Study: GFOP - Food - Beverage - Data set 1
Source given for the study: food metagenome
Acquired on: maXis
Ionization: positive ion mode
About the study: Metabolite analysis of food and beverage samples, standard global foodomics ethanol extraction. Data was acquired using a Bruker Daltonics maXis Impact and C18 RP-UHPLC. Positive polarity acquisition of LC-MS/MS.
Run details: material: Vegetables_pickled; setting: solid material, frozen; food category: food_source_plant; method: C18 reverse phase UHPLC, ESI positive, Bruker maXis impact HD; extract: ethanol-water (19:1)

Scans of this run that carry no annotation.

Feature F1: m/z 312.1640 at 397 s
strong (above 20% of base peak): [141.072,169.067,197.062,199.077,227.073]
medium (5-20%): [103.056,112.077,127.077,131.049,142.075,161.062,170.071,200.075,228.078,293.215,294.216,312.163]
weak (below 5%): [105.036,132.055,138.093,149.062,159.046,225.045]

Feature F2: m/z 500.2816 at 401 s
strong (above 20% of base peak): [120.968,164.010,337.278,338.282,457.240]
medium (5-20%): [95.088,195.010,359.259,458.240,473.197,500.284]
weak (below 5%): [145.998,459.248]

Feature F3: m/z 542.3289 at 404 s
strong (above 20% of base peak): [146.983,337.280,338.282,483.254,542.332]
medium (5-20%): [86.100,164.995,233.193,484.255]
weak (below 5%): [109.105,119.089,121.105,123.122,240.104,337.209,359.250,485.263,539.334]

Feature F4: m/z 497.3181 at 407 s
strong (above 20% of base peak): [337.277,457.239]
medium (5-20%): [104.110,105.072,109.102,120.969,127.042,135.119,184.075,195.007,335.262,336.265,377.273,439.230,458.243,473.206]
weak (below 5%): [81.070,97.027,107.089,109.033,121.102,123.115,147.121,159.119,261.226,359.260,440.225,494.327,497.321]

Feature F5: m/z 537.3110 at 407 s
strong (above 20% of base peak): [537.311]
medium (5-20%): [483.256]
weak (below 5%): [104.108,184.073,280.157,337.273]

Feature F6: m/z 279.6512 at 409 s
strong (above 20% of base peak): [104.109,112.993,136.933,154.943,180.958,184.077,198.971]
medium (5-20%): [81.071,86.098,118.920,121.020,125.000,130.031,131.002,139.032,149.014,150.040,162.950,163.019,166.064,172.953,184.035,190.964,192.959,210.969,216.981,228.983,240.034,258.048]
weak (below 5%): [93.073,95.079,98.987,128.985,148.039,167.023,167.047]

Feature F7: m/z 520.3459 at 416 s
strong (above 20% of base peak): [184.075]
medium (5-20%): [104.108,185.081,502.336,520.345]

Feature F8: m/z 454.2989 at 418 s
strong (above 20% of base peak): [313.278,314.281]
medium (5-20%): [282.282]
weak (below 5%): [155.013,239.240,283.285,315.285]

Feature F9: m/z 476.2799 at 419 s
strong (above 20% of base peak): [313.279,433.238,434.239]
medium (5-20%): [195.004,314.281,415.227,449.204,476.285]
weak (below 5%): [120.966,308.944,353.272,364.976,416.229,435.245,467.212]

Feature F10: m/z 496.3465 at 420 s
strong (above 20% of base peak): [184.076,496.347]
medium (5-20%): [104.109,125.001,185.079,313.279]
weak (below 5%): [86.098,258.112,478.335]

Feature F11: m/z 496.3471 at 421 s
strong (above 20% of base peak): [104.109,184.076]
medium (5-20%): [125.001,185.079,313.278,496.347]
weak (below 5%): [86.098,258.114,478.337]

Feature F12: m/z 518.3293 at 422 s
strong (above 20% of base peak): [104.109,459.254,460.258]
medium (5-20%): [146.984,313.278,518.331]
weak (below 5%): [86.098,105.113,184.076,314.281,461.262,478.338]

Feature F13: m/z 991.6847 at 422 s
strong (above 20% of base peak): [496.348,497.349]
medium (5-20%): [104.109,184.076,991.683]
weak (below 5%): [478.339,498.355,518.328,519.328]

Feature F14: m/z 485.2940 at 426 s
strong (above 20% of base peak): [313.277,314.281]
medium (5-20%): [98.986,155.012,173.022]
weak (below 5%): [95.087,239.240,247.062,315.283]

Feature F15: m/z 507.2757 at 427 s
strong (above 20% of base peak): [176.994,195.005,313.278,314.282,507.274]
medium (5-20%): [100.077,178.001,269.046,335.264,415.228,433.241,489.270]
weak (below 5%): [124.938]

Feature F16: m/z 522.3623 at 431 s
strong (above 20% of base peak): [184.076,522.363]
medium (5-20%): [104.108,125.001,185.079]
weak (below 5%): [86.097,258.114,339.294,504.351]

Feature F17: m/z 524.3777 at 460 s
strong (above 20% of base peak): [104.108,184.075,524.377]
medium (5-20%): [86.098,125.002,185.078]
weak (below 5%): [258.115,341.307,506.367]

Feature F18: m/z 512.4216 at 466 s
strong (above 20% of base peak): [89.060,133.087,177.114,327.202]
medium (5-20%): [134.090,221.141,283.177,328.208]

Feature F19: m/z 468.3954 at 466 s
strong (above 20% of base peak): [89.063,133.088,177.115,283.177]
medium (5-20%): [195.125]

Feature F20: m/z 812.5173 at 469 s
strong (above 20% of base peak): [184.075,812.514]
weak (below 5%): [125.002,185.077]

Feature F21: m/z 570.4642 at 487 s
strong (above 20% of base peak): [89.061,133.087,177.114,371.232]
medium (5-20%): [134.090,221.140,327.208,372.232]
weak (below 5%): [90.063,131.066,178.120,239.151,265.164,283.174,570.464]

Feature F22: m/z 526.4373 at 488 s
strong (above 20% of base peak): [89.061,133.087,177.112,327.203]
medium (5-20%): [134.091,178.119,239.155,283.179,328.207,337.208]
weak (below 5%): [195.123,221.141]

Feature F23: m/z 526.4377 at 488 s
strong (above 20% of base peak): [89.061,133.087,177.114,327.204]
medium (5-20%): [134.089,239.153,283.178,328.205,337.206]
weak (below 5%): [184.079,221.138]

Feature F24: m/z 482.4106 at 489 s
strong (above 20% of base peak): [89.061,133.087,177.116,283.179,337.206]
medium (5-20%): [134.089,178.118,181.123,239.152]

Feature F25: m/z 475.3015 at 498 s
strong (above 20% of base peak): [251.050,307.112,308.117,363.177,364.181]
medium (5-20%): [252.052,419.243]

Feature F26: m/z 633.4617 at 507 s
strong (above 20% of base peak): [633.461]
weak (below 5%): [633.344]

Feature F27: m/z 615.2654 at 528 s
strong (above 20% of base peak): [539.246,540.249]
medium (5-20%): [203.053,541.255,612.418,612.924]

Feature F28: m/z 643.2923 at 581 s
strong (above 20% of base peak): [643.291]
medium (5-20%): [640.088,640.410]
weak (below 5%): [640.750]

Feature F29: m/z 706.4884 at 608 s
strong (above 20% of base peak): [706.489]
medium (5-20%): [203.055,365.104,649.434]
weak (below 5%): [102.066,650.077]

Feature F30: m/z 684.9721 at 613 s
strong (above 20% of base peak): [683.450,684.976]
medium (5-20%): [141.164,177.112,203.056]

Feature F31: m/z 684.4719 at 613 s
strong (above 20% of base peak): [684.474]
weak (below 5%): [177.110]

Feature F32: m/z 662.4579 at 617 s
strong (above 20% of base peak): [662.464]
medium (5-20%): [622.031]
weak (below 5%): [117.091]

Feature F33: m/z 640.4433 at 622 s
strong (above 20% of base peak): [640.445]
medium (5-20%): [203.054,365.109]

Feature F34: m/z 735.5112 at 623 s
strong (above 20% of base peak): [732.151,732.486,732.821,735.509]
medium (5-20%): [304.264,733.150,733.478]

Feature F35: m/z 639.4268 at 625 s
strong (above 20% of base peak): [639.427]
medium (5-20%): [133.089,203.051,635.907]

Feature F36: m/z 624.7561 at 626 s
strong (above 20% of base peak): [622.032]
medium (5-20%): [540.008,623.036]
weak (below 5%): [393.972,455.991,475.995,477.992,558.019]

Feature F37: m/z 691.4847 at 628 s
strong (above 20% of base peak): [688.128,688.460,688.790,691.481]
medium (5-20%): [89.062,117.093,190.903,203.051,317.197,527.159,639.428,689.116,689.473]

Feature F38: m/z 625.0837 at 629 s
strong (above 20% of base peak): [622.032]
medium (5-20%): [540.008,623.036]
weak (below 5%): [393.973,475.996,477.992,558.020]

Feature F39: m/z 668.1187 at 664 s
strong (above 20% of base peak): [668.116]
medium (5-20%): [284.814,331.210]

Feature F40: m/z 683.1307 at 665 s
strong (above 20% of base peak): [683.126]
medium (5-20%): [190.907,203.055,384.326,386.342,679.456]
